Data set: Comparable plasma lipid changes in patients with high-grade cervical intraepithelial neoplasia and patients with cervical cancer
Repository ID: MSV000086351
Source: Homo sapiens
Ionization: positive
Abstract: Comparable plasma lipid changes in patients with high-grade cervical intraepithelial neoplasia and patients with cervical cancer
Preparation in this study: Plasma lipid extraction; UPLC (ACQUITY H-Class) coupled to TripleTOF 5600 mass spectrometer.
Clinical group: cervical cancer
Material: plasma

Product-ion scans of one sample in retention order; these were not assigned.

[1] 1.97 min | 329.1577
98.981	22
98.988	77
157.012	22
174.986	34
174.989	100
174.993	45
176.984	22
176.989	34
217.034	45
250.995	77
252.989	55
252.994	77
253.005	55
329.161	34

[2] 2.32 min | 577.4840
103.058	6
165.124	6
279.215	12
283.261	6
407.231	6
494.575	6
497.457	6
515.300	6
519.326	6
520.334	6
533.884	6
543.320	6
577.476	100
577.489	75

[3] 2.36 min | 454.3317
59.064	4
104.106	4
158.018	4
243.233	4
275.192	4
293.248	4
299.266	4
323.219	4
328.199	4
359.132	4
370.191	4
395.182	4
395.258	4
396.258	4
401.119	4
401.345	4
412.228	4
454.327	100
454.336	79

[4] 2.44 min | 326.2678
183.100	54
183.103	59
183.107	38
309.215	27
309.225	49
309.230	59
309.237	38
326.269	100

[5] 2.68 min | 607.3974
59.070	10
496.352	7
548.871	7
549.278	7
549.328	83
549.335	68
549.341	97
549.348	84
549.361	42
607.389	94
607.396	100
607.403	78

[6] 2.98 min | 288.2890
59.067	4
213.152	8
271.257	31
271.269	35
271.276	15
276.864	4
288.285	100
288.290	46

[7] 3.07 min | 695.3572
59.061	7
59.069	7
695.351	100
695.359	89

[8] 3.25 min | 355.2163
295.182	39
295.189	50
295.194	100
295.201	61
296.200	17
355.212	61
355.217	55

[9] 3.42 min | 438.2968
133.088	9
239.141	6
239.159	6
321.223	6
421.349	23
421.357	12
438.296	100
438.302	53

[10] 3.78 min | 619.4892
337.232	6
337.284	6
417.385	6
513.871	6
545.841	6
553.925	6
557.245	6
557.762	6
557.832	6
559.392	6
559.696	6
575.747	6
619.484	82
619.495	100

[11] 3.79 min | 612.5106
279.234	20
315.250	20
315.257	53
577.487	26
577.498	26
595.481	33
595.499	53
595.512	53
612.506	79
612.516	100

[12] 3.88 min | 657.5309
59.062	5
564.966	5
569.853	5
569.957	5
584.359	5
657.527	78
657.538	100

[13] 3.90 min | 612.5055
315.257	12
525.378	6
577.470	9
595.463	6
595.470	9
595.487	12
595.515	12
612.502	76
612.512	100

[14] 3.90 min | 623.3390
104.110	8
592.787	15
614.920	15
623.333	77
623.340	100

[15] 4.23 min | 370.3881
59.061	4
59.070	4
128.072	4
241.966	4
268.127	4
295.184	4
310.195	4
310.922	4
311.158	4
312.186	4
317.282	4
370.387	100
370.392	100

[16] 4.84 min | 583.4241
59.062	4
521.893	4
523.030	4
523.253	4
523.877	4
525.349	4
525.747	4
530.384	4
539.901	4
583.417	100
583.427	92

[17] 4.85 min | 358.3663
59.067	4
341.077	14
341.087	23
341.093	27
341.100	36
341.189	9
358.364	68
358.369	100

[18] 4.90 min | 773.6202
221.142	6
354.222	6
680.936	6
685.934	6
708.365	6
712.122	6
712.839	6
713.088	6
715.781	6
756.573	12
773.616	100
773.632	75

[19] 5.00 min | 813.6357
677.375	6
689.761	6
752.002	6
757.720	6
813.627	99
813.647	100

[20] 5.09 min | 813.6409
577.946	4
728.577	9
813.636	100
813.648	63

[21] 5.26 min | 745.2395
59.066	22
745.230	71
745.238	99
745.245	100

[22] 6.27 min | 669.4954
88.121	4
647.506	8
669.488	100

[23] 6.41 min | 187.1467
59.067	24
83.090	49
88.019	49
88.024	100
104.990	76
145.096	76
169.957	49

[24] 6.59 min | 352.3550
74.099	16
352.356	100

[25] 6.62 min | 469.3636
59.069	3
165.090	3
368.139	3
383.203	3
384.872	3
384.908	3
411.050	3
411.182	5
460.853	5
469.363	100
469.370	75

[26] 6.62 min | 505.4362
165.086	19
429.374	19
447.359	19
447.371	25
447.377	56
447.389	31
447.398	25
496.879	25
505.435	100

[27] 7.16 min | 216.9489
59.060	9
98.975	18
158.002	18
158.009	91
158.015	100
199.170	18

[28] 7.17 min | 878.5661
178.123	4
804.546	8
878.555	60
878.567	100

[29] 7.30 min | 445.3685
59.059	18
59.065	18
428.373	18
428.387	23
429.098	18
445.364	100

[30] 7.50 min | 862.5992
804.520	31
804.540	63
804.548	51
804.556	51
804.564	44
804.572	24
804.580	39
862.591	56
862.599	64
862.608	100

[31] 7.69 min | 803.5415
773.027	8
803.535	100
803.543	56

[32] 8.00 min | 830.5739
570.533	22
570.540	49
570.547	30
570.554	22
570.560	30
807.581	8
830.572	100

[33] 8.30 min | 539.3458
59.065	9
283.046	9
481.284	9
481.299	14
539.350	100

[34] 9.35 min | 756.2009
184.076	100
732.525	100

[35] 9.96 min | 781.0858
753.607	15
754.627	15
776.574	23
776.597	23
777.594	15
781.081	53
781.089	100

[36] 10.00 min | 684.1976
429.084	11
684.192	64
684.207	100

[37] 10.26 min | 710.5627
99.082	4
569.525	8
569.538	16
569.552	12
665.469	8
708.341	8
710.554	100
710.565	76
710.573	47

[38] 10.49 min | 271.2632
55.062	100
57.067	100
139.157	100
140.100	100
155.084	100
155.147	100
157.115	100
159.020	100
159.137	100
159.152	100

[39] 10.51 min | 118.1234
58.066	9
58.071	14
76.081	9
86.096	32
86.102	23
101.123	18
118.120	80
118.123	100

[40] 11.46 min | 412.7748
319.177	18
319.193	45
319.200	50
319.208	14
320.188	14
412.773	59
412.779	100

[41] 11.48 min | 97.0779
56.052	4
78.983	8
80.062	4
97.076	100
97.079	99

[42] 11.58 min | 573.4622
58.887	3
59.061	16
59.072	6
573.460	100

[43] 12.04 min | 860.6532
89.059	6
802.639	12
816.634	12
860.647	100
860.656	83

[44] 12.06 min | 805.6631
746.591	16
747.591	57
747.603	62
747.611	100
747.618	74
805.654	96

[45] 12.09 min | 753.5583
361.277	5
364.251	5
612.544	5
746.573	11
751.259	5
753.553	100
753.561	89
753.569	78

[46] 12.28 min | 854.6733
796.577	18
796.597	67
796.613	100
796.621	100
796.641	55
854.672	94
854.684	97

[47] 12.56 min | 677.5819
59.053	2
59.061	6
59.065	8
520.779	2
677.585	100

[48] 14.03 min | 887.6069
816.675	8
857.609	12
887.596	100
887.604	96
887.613	76

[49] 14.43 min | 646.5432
646.429	10
646.461	6
646.483	6
646.497	20
646.504	26
646.512	28
646.519	32
646.526	54
646.533	50
646.544	100
646.555	63
646.565	38
646.587	12
646.594	8
646.609	26
646.619	11
646.630	15

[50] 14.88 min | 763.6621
492.409	7
520.447	7
746.513	7
763.653	93
763.661	100
763.669	100

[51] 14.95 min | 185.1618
84.081	28
84.084	28
126.090	11
142.949	11
142.966	11
166.968	17
167.968	11
185.160	100
